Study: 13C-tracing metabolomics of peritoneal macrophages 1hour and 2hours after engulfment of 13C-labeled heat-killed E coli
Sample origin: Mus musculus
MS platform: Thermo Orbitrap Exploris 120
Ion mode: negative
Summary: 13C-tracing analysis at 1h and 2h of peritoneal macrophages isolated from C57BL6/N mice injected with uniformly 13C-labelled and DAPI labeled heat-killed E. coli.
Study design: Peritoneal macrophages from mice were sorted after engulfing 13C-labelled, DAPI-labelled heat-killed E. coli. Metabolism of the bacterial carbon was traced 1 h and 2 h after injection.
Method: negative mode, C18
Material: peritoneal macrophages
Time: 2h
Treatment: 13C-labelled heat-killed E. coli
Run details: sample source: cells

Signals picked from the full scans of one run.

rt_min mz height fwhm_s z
2.83 525.357 9.7e4 9 -
2.83 331.284 9.6e4 6 -
2.83 65.482 8.3e4 4 -
2.83 337.205 7.6e4 3 -
2.84 761.563 2.8e5 3 1
2.84 499.251 2.1e5 4 -
2.84 564.250 1.6e5 2 -
2.84 389.282 1.5e5 4 -
2.84 365.239 1.4e5 4 -
2.84 471.274 1.4e5 6 -
2.84 377.086 1.3e5 9 -
2.84 435.164 1.1e5 4 -
2.84 91.567 8.9e4 17 -
2.84 114.020 8.8e4 2 -
2.84 734.436 8.1e4 5 -
2.84 365.252 6.8e5 5 -
2.84 351.231 1.7e5 6 -
2.84 68.996 1.5e5 12 -
2.84 80.975 1.5e5 4 -
2.84 738.507 1.4e5 7 -
2.84 315.254 9.9e4 6 -
2.85 509.342 2.7e5 8 -
2.85 389.296 2.6e5 2 -
2.85 869.610 1.3e5 6 -
2.85 284.268 1.0e5 1 -
2.85 311.296 4.4e5 3 1
2.85 686.468 1.5e5 3 -
2.85 772.530 8.8e4 1 -
2.86 840.567 3.7e5 15 -
2.86 367.246 3.1e5 2 -
2.86 370.262 3.1e5 17 -
2.86 278.050 2.0e5 3 -
2.86 97.328 1.9e5 4 -
2.86 700.989 1.4e5 2 -
2.86 680.476 1.3e5 2 -
2.86 618.485 8.7e4 4 -
2.86 727.548 8.6e4 5 -
2.86 281.129 7.3e4 2 -
2.86 389.325 3.8e5 3 -
2.86 267.233 2.0e5 2 -
2.86 735.479 1.2e5 2 -
2.86 682.591 1.1e5 5 -
2.86 526.378 1.1e5 2 -
2.86 87.393 7.8e4 2 -
2.87 692.973 1.2e5 2 -
2.87 830.588 8.1e4 2 -
2.87 395.293 3.6e5 37 -
2.87 393.259 1.2e5 2 -
2.87 166.994 1.1e5 6 -
2.87 378.294 8.5e4 4 -
2.87 253.217 8.4e4 2 -
2.87 156.866 8.2e4 4 -
2.87 762.585 1.0e5 4 -
2.87 447.245 1.0e5 3 -
2.87 536.406 8.6e4 5 -
2.88 846.560 2.6e5 15 -
2.88 547.235 1.5e5 4 -
2.88 330.292 7.8e4 2 -
2.88 529.297 7.5e4 4 -
2.88 586.363 2.2e5 7 -
2.88 539.326 1.8e5 2 -
2.88 72.993 1.5e5 4 -
2.88 518.281 1.4e5 7 -
2.88 80.002 1.3e5 15 -
2.88 306.201 1.2e5 3 -
2.88 125.900 1.2e5 3 -
2.88 573.485 8.6e4 2 -
2.88 114.949 7.5e4 1 -
2.89 591.343 1.1e5 6 -
2.89 493.188 8.9e4 2 -
2.89 185.075 8.7e4 2 -
2.89 114.020 7.3e4 2 -
2.89 365.284 2.7e5 13 -
2.89 519.258 1.2e5 2 -
2.89 338.237 1.1e5 4 -
2.89 83.025 9.8e4 3 -
2.89 783.501 8.8e4 2 -
2.90 284.268 1.3e5 4 -
2.90 65.014 1.1e5 4 -
2.90 372.294 7.6e4 4 -
2.90 95.952 7.0e4 2 -
2.90 504.211 6.9e4 3 -
2.90 367.246 2.6e5 3 -
2.90 612.386 1.0e5 4 -
2.90 736.988 1.0e5 3 -
2.91 389.293 2.7e5 5 -
2.91 420.153 2.2e5 14 -
2.91 337.312 1.1e5 4 -
2.91 125.900 9.7e4 2 -
2.91 737.996 9.7e4 4 -
2.91 687.579 9.1e4 2 -
2.91 144.041 8.8e4 9 -
2.91 799.551 1.8e5 4 -
2.91 127.341 1.6e5 6 -
2.91 740.500 1.2e5 5 -
2.91 700.485 1.1e5 5 -
2.91 101.024 1.1e5 3 -
2.91 407.060 1.1e5 2 -
2.91 686.469 1.1e5 3 -
2.91 298.156 1.3e5 7 -
2.91 411.288 1.2e5 10 -
2.91 564.251 1.1e5 4 -
2.91 202.082 8.9e4 8 -
2.91 612.579 8.1e4 1 -
2.92 282.283 4.1e5 2 1
2.92 661.560 3.3e5 2 1
2.92 134.897 2.8e5 2 -
2.92 804.571 1.6e5 8 -
2.92 734.437 1.3e5 2 -
2.92 469.283 1.2e5 2 -
2.92 75.009 9.5e4 2 -
2.92 337.019 8.7e4 1 -
2.92 808.513 7.2e4 2 -
2.92 614.586 2.3e5 2 -
2.92 344.170 1.7e5 4 -
2.93 91.317 3.1e5 5 -
2.93 91.816 1.2e5 4 -
2.93 125.900 9.5e4 1 -
2.94 845.567 3.9e5 40 -
2.94 516.284 3.1e5 16 -
2.94 389.325 2.9e5 2 -
2.94 335.021 2.4e5 2 -
2.94 149.995 1.7e5 21 -
2.94 740.538 1.3e5 12 -
2.94 389.283 1.3e5 6 -
2.94 772.531 1.1e5 6 -
2.94 824.647 1.0e5 3 -
2.94 423.145 1.0e5 5 -
2.94 162.866 8.0e4 1 -
2.94 793.558 9.8e4 19 -
2.94 700.987 9.2e4 2 -
2.94 525.357 9.2e4 5 -
2.94 338.237 7.3e4 3 -
2.95 369.268 6.4e5 8 -
2.95 134.897 2.8e5 3 -
2.95 199.007 1.1e5 12 -
2.95 699.497 1.1e5 8 -
2.95 631.365 8.3e4 2 -
2.95 146.997 2.2e5 9 -
2.95 714.427 1.3e5 2 1
2.95 91.816 1.2e5 6 -
2.95 126.905 1.2e5 18 -
2.95 736.486 1.2e5 5 2
2.95 713.494 1.2e5 3 -
2.95 699.980 1.2e5 4 -
2.95 481.313 8.8e4 3 -
2.95 277.058 8.3e4 8 -
2.96 365.280 6.3e5 10 -
2.96 509.383 3.3e5 15 -
2.96 439.301 1.2e5 7 -
2.96 173.046 1.1e5 2 -
2.96 519.258 1.0e5 5 -
2.96 816.576 1.0e5 2 -
2.96 169.834 9.7e4 6 -
2.96 392.283 8.3e4 3 -
2.96 662.377 7.3e4 2 -
2.96 159.942 6.8e4 4 -
2.96 509.385 4.0e5 17 -
2.96 91.317 3.0e5 12 -
2.96 488.271 2.2e5 32 -
2.96 509.330 2.1e5 25 -
2.96 465.318 1.8e5 5 -
2.96 365.289 1.7e5 9 -
2.96 127.341 1.7e5 4 -
2.96 687.981 1.6e5 4 -
2.96 178.067 1.5e5 5 -
2.96 471.274 1.4e5 16 -
2.96 573.323 1.3e5 10 -
2.96 457.275 1.2e5 3 -
2.96 185.075 1.2e5 5 -
2.96 781.571 1.2e5 9 -
2.96 481.116 1.2e5 4 -
2.96 445.257 9.1e4 3 -
2.96 115.004 8.8e4 5 -
2.96 443.268 6.9e4 4 -
2.96 761.582 1.9e5 10 -
2.96 847.563 1.6e5 16 -
2.96 156.866 1.2e5 27 -
2.96 341.168 1.0e5 3 -
2.96 529.297 9.6e4 9 -
2.96 692.973 9.5e4 2 -
2.96 202.076 8.3e4 2 -
2.96 371.138 8.1e4 2 -
2.96 790.538 7.8e4 1 -
2.96 375.070 7.0e4 2 -
2.97 889.581 2.1e5 2 1
2.97 695.466 9.1e4 4 -
2.97 114.949 9.0e4 2 -
2.97 345.174 6.9e4 2 -
2.97 309.174 1.3e5 15 -
2.97 97.328 1.2e5 2 -
2.97 669.298 1.0e5 6 -
2.97 160.938 9.3e4 6 -
2.98 829.571 9.4e4 3 -
2.98 125.900 8.4e4 6 -
2.98 369.268 5.4e5 3 -
2.98 144.041 1.3e5 5 -
2.98 121.016 1.1e5 6 -
2.98 291.067 1.0e5 8 -
2.98 281.129 9.9e4 4 -
